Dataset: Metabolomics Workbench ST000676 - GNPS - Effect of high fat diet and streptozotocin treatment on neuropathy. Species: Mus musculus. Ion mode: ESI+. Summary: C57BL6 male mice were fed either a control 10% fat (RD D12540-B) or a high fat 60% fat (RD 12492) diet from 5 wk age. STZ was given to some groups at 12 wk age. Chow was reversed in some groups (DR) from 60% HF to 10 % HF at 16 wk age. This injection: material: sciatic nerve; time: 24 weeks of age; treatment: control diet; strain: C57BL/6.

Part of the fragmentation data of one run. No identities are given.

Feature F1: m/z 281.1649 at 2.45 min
151.0272 100
150.0256 82
149.0221 55
281.1660 32
207.0917 16
206.0887 9
121.0294 5
205.0814 4

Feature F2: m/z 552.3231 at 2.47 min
552.3229 100
88.1117 15
476.2270 6
184.0715 4
235.1482 4
331.1436 3
494.2278 2
511.2039 2
494.2541 1
492.3137 1
133.0595 1
279.1655 1
535.4248 1
534.2856 1

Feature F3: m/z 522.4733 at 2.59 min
522.4695 100
184.0729 51
88.1107 33
343.3231 24
449.1264 17
504.3391 13
505.3501 12
378.0974 11
124.9996 10
505.2449 7
505.2155 6
322.0458 6
459.2270 4
435.1606 4

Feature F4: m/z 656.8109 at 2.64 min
639.3114 100
637.3032 61
583.2465 38
656.8066 21
581.2382 19
640.3135 13
654.3315 10
582.2446 9
527.1863 7
638.3071 5
525.1797 4
526.1783 4
584.2499 3

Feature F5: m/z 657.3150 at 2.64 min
640.3137 100
584.2515 27
637.3030 22
638.3047 17
583.2475 9
639.3116 8
581.2423 7
582.2457 6
528.1862 4
527.1896 3
655.3348 3
654.3314 3

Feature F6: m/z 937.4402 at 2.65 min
937.4377 100
659.2863 95
301.1397 37

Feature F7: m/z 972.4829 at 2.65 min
637.3035 100
654.3312 37
972.4800 36
581.2410 12
638.3075 9

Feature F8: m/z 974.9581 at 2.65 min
637.3035 100
974.9578 96
659.2857 69
654.3260 29
581.2430 12
638.3076 11
660.2859 6
966.4343 5

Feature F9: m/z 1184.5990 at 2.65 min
531.2728 100
1184.5990 61
548.2999 17
637.3032 6
397.2001 5

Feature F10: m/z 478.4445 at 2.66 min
478.4473 100
88.1126 59
306.3164 33
460.3151 15
324.3284 13
165.0897 4
443.3581 3
337.2691 3
461.1797 3
461.2753 3
198.0448 2
460.3421 2
173.0272 2
461.2358 2

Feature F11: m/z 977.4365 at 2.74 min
977.4435 100
659.2860 91
341.2615 6
341.1578 6
917.3130 6
917.4061 5
917.4904 5
660.2925 5
638.3173 4

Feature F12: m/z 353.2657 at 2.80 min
353.2648 100
308.2942 48
336.3212 11
74.0947 6
336.3489 3
335.2909 3
75.1021 2
137.1372 2
336.2939 1

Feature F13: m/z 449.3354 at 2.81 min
449.3340 100
59.0621 51
171.1469 8
432.3724 5
171.1146 4
391.2093 3
368.3305 3
262.9868 2

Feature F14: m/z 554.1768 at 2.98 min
371.1017 100
355.0711 64
554.1707 30
281.0511 21
223.0628 19
266.9977 15
420.1803 15
537.1495 11
207.0295 10
297.0842 6
537.4294 5
419.1790 5
445.1262 4
519.1291 4

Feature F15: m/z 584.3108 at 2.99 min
584.3112 100
539.2503 61
159.0800 11
483.1949 9
526.2661 8
175.0166 6
371.2410 4
567.3556 3
301.1324 3
526.2521 3
231.0797 2

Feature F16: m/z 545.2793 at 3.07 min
435.1693 100
545.2785 56
229.0015 26
183.0406 11
379.1054 9
165.0311 3

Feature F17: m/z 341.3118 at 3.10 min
341.3115 100
59.0619 68
323.2259 60
301.1382 20
296.2899 17
229.0427 14
240.1515 13
165.0712 10
251.0500 10
228.0937 8
152.0598 8
91.0553 7
85.0661 6
262.9085 5

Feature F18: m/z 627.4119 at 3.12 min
219.1745 100
301.1404 25
567.2723 9
59.0627 9
487.2360 7
505.1855 6
567.2034 6
545.1711 5
565.2273 5
567.1315 5
349.2685 4
610.4118 4
413.2662 4
203.1498 3

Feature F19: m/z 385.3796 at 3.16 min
324.3250 100
385.3807 97
325.2365 15
367.3349 10
303.1468 8
59.0645 6
325.2141 6
368.3999 5
368.1392 4
367.3208 4
88.1119 4
350.3069 4
301.1379 4
284.2942 4

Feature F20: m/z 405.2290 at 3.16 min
405.2301 100
323.2248 46
345.2143 7
388.3208 5
364.2441 4
346.2929 2
341.2398 2
59.0586 2

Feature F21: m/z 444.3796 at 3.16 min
324.2285 100
310.2113 63
444.3760 59
384.2513 51
323.2283 47
309.2123 26
427.3738 21
383.2493 12
185.1156 10
409.3750 7
395.3108 6
325.2276 5
342.2400 5
59.0607 5

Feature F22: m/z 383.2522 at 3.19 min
323.2249 100
383.2540 98
301.1415 17
324.2286 4
341.2353 4

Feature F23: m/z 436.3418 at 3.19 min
436.3457 100
391.2832 33
149.0222 17
419.3573 16
279.1619 13
419.3125 10
401.3294 9
377.1338 8
124.9971 7
391.3222 5
358.9414 4
323.2327 4
127.0146 4
378.3275 3

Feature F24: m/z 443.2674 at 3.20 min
323.2257 100
443.2668 68
309.2101 48
383.2490 25
341.2369 4

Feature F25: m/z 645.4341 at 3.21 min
301.1401 100
645.4273 18
367.2835 12
301.0849 5
585.4044 4

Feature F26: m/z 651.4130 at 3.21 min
651.4181 100
367.2785 14
399.2921 8
59.0632 5
307.2475 4
368.2815 2
633.5248 2
345.2219 2
293.2282 2
552.2367 1
307.1902 1
367.3125 1
345.2119 1
327.2754 1

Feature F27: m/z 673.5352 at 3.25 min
329.2425 100
673.5345 86
367.2813 19
389.2631 7
613.5037 3

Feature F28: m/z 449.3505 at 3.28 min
367.2804 100
59.0621 41
389.2609 29
104.9926 6
315.2207 6
393.0692 3

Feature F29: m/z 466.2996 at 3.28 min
406.2306 100
294.3168 99
312.3248 41
324.2269 40
448.3089 26
431.2745 24
448.3250 22
384.2513 19
405.2346 18
431.2508 16
392.2892 16
323.2307 9
449.2876 8
431.0887 8

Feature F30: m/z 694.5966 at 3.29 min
350.3017 100
694.6004 32
579.5269 32
367.2801 19
634.4684 6
415.2711 5
367.3053 3

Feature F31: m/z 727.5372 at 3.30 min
667.5175 100
443.2678 16
727.5320 15
607.4948 13
309.2101 10
323.2261 8
383.2486 6

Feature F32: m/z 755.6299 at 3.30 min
411.2474 100
695.5184 72
329.2493 46
711.5378 17
695.4887 15
365.1453 14
738.5655 14
443.2464 12
59.0601 10
471.2666 8
695.4446 7
367.2948 5

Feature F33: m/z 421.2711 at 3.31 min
169.0243 100
339.2057 38
112.9983 22
386.3406 17
361.1432 10
404.3503 9
326.0415 8
380.2292 8
371.2838 7
403.3364 7
368.3470 7
314.0097 6
338.1917 6
309.2070 6

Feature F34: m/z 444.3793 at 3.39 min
444.3761 100
59.0618 27
324.2308 15
427.3757 13
310.2145 5
391.3419 5
335.2961 5
185.1170 5
323.2159 4
301.1406 4
359.3320 4
384.2516 3
427.3239 3
363.3044 2

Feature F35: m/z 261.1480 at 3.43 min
98.9742 100
160.0341 43
160.0045 43
158.9957 37
99.9814 32
159.0365 17
244.1337 14
226.1453 14
139.9982 14
244.1111 11
216.9474 10
201.0172 10
105.0698 9
54.9859 7

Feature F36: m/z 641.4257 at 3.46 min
641.4329 100
219.1736 99
301.1381 13
363.2630 12
363.2482 9
413.2698 5
624.4041 4

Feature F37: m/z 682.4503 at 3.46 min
682.4586 100
637.3342 84
665.3391 64
637.3619 33
531.2884 19
637.2917 16
600.4022 14
581.2562 12
531.2607 11
119.0857 10
353.1884 10
133.0658 9
397.2016 8
307.1154 7

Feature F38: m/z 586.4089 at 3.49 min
569.3848 100
586.4109 55
119.0852 15
281.1375 5
413.2649 4
525.2399 4
135.0797 4
289.2502 3
435.3198 3
273.2608 3
569.4374 3

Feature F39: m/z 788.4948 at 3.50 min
788.5012 100
603.5350 24
184.0726 7
59.0613 2
398.2916 1
397.2915 1
771.5768 1
726.7578 1

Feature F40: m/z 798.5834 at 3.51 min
391.2840 100
798.5880 23
149.0219 14
279.1591 7
408.3093 5
167.0325 4

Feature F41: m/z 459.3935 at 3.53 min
459.3904 100
301.1394 99
59.0626 31
69.0466 9
424.3223 9
410.3247 7
338.9659 5
149.0270 4
339.2882 4
442.4002 4
301.1843 4
442.3348 3
442.3793 3
398.9007 3

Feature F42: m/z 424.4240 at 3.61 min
424.4257 100
381.3824 23
323.2236 8
338.3413 7
70.0658 7
407.3391 6
336.3253 6
239.1474 5
367.3656 4
133.0870 1
364.2477 1
98.0953 1

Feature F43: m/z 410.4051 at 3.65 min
410.4075 100
393.2860 27
150.0252 21
149.0223 20
151.0276 14
393.3832 13
132.1362 4
167.0318 4
168.0357 4
336.3123 4
281.1577 3
336.3297 3
279.1564 2
263.1491 2

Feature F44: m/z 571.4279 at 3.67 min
571.4258 100
413.2644 42
562.9069 14
133.0849 6
562.9390 5
177.1122 4
293.2003 4
221.1363 3
554.4479 2
89.0594 2
553.4275 2
511.1909 2
199.1323 2
569.5843 1

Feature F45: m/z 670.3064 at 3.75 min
653.2814 100
670.3094 24
597.2213 20
541.1606 8
653.3823 4

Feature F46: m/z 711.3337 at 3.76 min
711.3357 100
413.2680 9
59.0616 8
266.9768 6
651.1445 3
653.2765 2
651.3481 2
583.0990 2
414.2751 2
219.1808 2
651.3785 2

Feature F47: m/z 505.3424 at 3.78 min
505.3383 100
496.8734 21
59.0617 13
470.3701 7
503.7655 6
133.0862 5
488.3339 5
89.0623 4
488.2848 4
177.1125 4
447.3727 4
149.0242 4
134.0688 4
221.1348 3

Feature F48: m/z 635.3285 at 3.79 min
635.3268 100
579.2639 17
523.2020 13
467.1385 6
219.1747 4
361.0971 3
163.1105 2
279.1125 2
335.1792 2
271.2000 1
223.0493 1
633.3195 1
618.4283 1
241.1968 1

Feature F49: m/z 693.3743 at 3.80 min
693.3817 100
414.2690 24
415.2715 20
578.5219 18
413.2651 11
301.1404 9
302.1455 8
303.1438 4
59.0623 3
577.5128 1
675.5662 1
347.2515 1
633.1722 1
633.2907 1

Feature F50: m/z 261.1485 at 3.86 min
98.9746 100
99.9800 47
158.9962 37
160.0350 34
159.0340 29
140.0003 28
226.1502 26
141.0025 24
244.1331 13
160.0023 13
202.1185 12
200.0571 12
201.0688 12
88.1066 11

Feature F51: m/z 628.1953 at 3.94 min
371.1018 100
628.1927 93
355.0699 87
445.1213 28
223.0632 23
266.9997 17
341.0179 17
281.0524 15
429.0903 13
297.0809 9
593.1609 9
611.1690 8
207.0321 5
241.0736 4

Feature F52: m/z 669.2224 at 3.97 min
59.0629 100
219.1743 100
413.2654 48
596.3678 39
279.0849 32
651.4030 25
279.1250 20
391.3467 19
650.8141 18
301.1487 13
279.1033 12
279.1457 12
611.3489 6

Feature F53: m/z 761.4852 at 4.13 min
761.4842 100
219.1732 68
744.4570 10
179.1051 3
688.3958 3

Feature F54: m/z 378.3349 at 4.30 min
378.3325 100
100.1117 14
257.9662 3
256.9626 3
361.3193 2
83.0872 2
343.3069 2
255.9739 1
343.2321 1
217.0581 1
236.0658 1
297.0040 1
279.1009 1
361.2429 1

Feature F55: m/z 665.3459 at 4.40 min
665.3489 100
237.1616 10
607.4446 9
119.0837 7
133.0636 4
550.4864 3
279.1234 3
441.1926 3
429.1801 3
531.2745 2
184.0756 2
607.4728 2
605.3532 2
59.0616 2

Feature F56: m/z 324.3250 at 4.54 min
324.3258 100
149.0224 35
279.1571 30
205.0847 15
86.0966 2
279.0915 1

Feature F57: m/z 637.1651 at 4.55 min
581.1022 100
637.1668 95
479.0780 7
620.2949 5
417.0877 4
328.9802 4
164.9516 3

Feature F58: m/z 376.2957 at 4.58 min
376.2922 100
341.2985 72
359.3253 60
359.3045 21
256.9652 19
267.2765 17
95.0864 11
285.2940 6
88.1132 5
109.0980 5
151.1384 4
315.8804 4

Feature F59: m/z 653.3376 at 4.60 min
653.3372 100
447.1689 15
622.3127 7
391.1135 3
353.1765 3
597.1042 2
377.0760 2
643.3056 2
622.3296 2
335.0415 2
241.0616 2
353.1962 2
59.0612 1
383.2167 1

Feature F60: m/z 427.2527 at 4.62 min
427.2532 100
178.9972 17
247.0620 11
164.9849 8
410.4015 6
194.9918 4
410.4315 4
409.3542 4
261.0731 3
88.1131 3
192.9823 2
383.1600 1
383.1793 1
329.1489 1
